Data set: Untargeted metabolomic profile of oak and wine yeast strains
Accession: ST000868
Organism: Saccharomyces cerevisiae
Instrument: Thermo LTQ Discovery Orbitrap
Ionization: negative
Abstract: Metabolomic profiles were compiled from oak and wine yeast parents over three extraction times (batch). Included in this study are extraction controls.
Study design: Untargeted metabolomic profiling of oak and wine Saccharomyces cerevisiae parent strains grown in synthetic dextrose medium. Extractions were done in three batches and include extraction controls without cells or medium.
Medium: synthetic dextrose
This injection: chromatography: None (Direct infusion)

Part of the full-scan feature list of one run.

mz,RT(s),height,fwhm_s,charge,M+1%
163.779,32,1.1e5,3,-,-
163.769,32,7.6e4,9,-,-
72.788,32,6.6e4,5,-,-
163.732,32,5.6e4,3,-,-
654.686,32,5.4e4,5,-,-
655.268,33,2.8e5,4,-,-
72.796,33,4.7e4,12,-,-
655.454,33,4.0e5,4,-,-
195.495,33,6.2e4,16,-,-
655.811,34,2.9e5,2,-,-
655.725,34,2.0e5,6,-,-
72.861,34,5.6e4,5,-,-
293.179,34,5.0e4,17,-,-
72.866,34,4.6e4,4,-,-
163.948,34,4.2e4,5,-,-
72.876,34,3.0e4,5,-,-
655.518,34,3.9e5,3,-,-
655.650,34,3.3e5,4,-,-
655.999,34,1.3e5,2,-,-
163.940,34,9.3e4,3,-,-
72.859,34,7.2e4,2,-,-
72.850,34,6.4e4,5,-,-
163.989,34,4.3e4,5,-,-
72.873,34,3.8e4,4,-,-
125.025,34,3.1e4,8,-,-
182.931,34,2.5e4,5,-,-
655.297,35,4.5e5,4,-,-
163.801,35,1.1e5,2,-,-
72.814,35,7.2e4,7,-,-
141.090,35,3.1e4,5,-,-
655.422,35,4.7e5,7,-,-
163.883,35,7.2e4,4,-,-
163.864,35,6.2e4,5,-,-
72.834,35,5.5e4,4,-,-
72.851,35,4.3e4,4,-,-
655.571,36,2.8e5,3,-,-
655.486,36,2.5e5,4,-,-
163.891,36,6.5e4,8,-,-
679.676,36,5.4e4,2,-,-
72.856,36,5.0e4,4,-,-
163.925,36,4.6e4,3,-,-
485.931,36,4.5e4,2,-,-
72.855,36,4.5e4,2,-,-
72.857,36,4.5e4,3,-,-
655.971,36,1.2e5,5,-,-
72.864,36,7.3e4,4,-,-
163.919,36,7.3e4,12,-,-
163.931,36,6.7e4,5,-,-
163.945,36,6.5e4,2,-,-
72.853,36,5.1e4,5,-,-
72.852,36,4.8e4,5,-,-
163.960,36,4.2e4,5,-,-
163.937,36,3.8e4,5,-,-
655.396,37,4.3e5,8,-,-
163.954,37,8.2e4,3,-,-
72.848,37,5.0e4,5,-,-
91.040,37,3.2e4,4,-,-
72.780,37,2.0e4,3,-,-
81.656,37,2.0e4,3,-,-
655.074,37,1.4e5,3,-,-
72.830,37,6.7e4,7,-,-
655.470,38,4.3e5,6,-,-
655.789,38,1.8e5,7,-,-
163.852,38,8.1e4,10,-,-
655.022,38,3.6e5,2,-,-
654.845,38,2.5e5,2,3,189
654.791,38,1.3e5,5,-,-
163.755,38,7.9e4,3,-,-
163.737,38,5.5e4,7,-,-
163.729,38,5.0e4,3,-,-
163.744,38,4.6e4,8,-,-
72.777,38,4.3e4,5,-,-
163.803,39,1.2e5,3,-,-
72.799,39,7.2e4,6,-,-
163.760,39,6.4e4,4,-,-
72.787,39,4.9e4,2,-,-
655.217,39,2.4e5,4,-,-
655.052,39,1.6e5,4,-,-
163.784,39,9.7e4,7,-,-
654.874,39,9.5e4,7,-,-
72.794,39,7.3e4,5,-,-
163.764,39,6.2e4,3,-,-
163.769,39,4.4e4,4,-,-
72.780,40,4.6e4,2,-,-
171.139,40,2.4e4,6,-,-
163.806,40,8.8e4,12,-,-
72.848,40,7.4e4,3,-,-
655.373,41,5.3e5,7,-,-
655.435,41,2.8e5,4,-,-
655.655,41,2.0e5,4,-,-
655.841,41,1.8e5,3,-,-
163.909,41,1.0e5,6,-,-
163.967,41,5.5e4,2,-,-
72.858,41,4.3e4,4,-,-
326.641,42,2.1e5,3,-,-
655.883,42,1.8e5,4,-,-
163.898,42,8.4e4,3,-,-
72.862,42,5.0e4,3,-,-
72.865,42,4.7e4,2,-,-
163.860,42,1.4e5,4,-,-
655.697,43,2.2e5,5,-,-
163.885,43,1.2e5,4,-,-
163.943,43,8.2e4,3,-,-
72.859,43,3.9e4,3,-,-
163.991,43,3.2e4,3,-,-
655.923,43,1.9e5,3,-,-
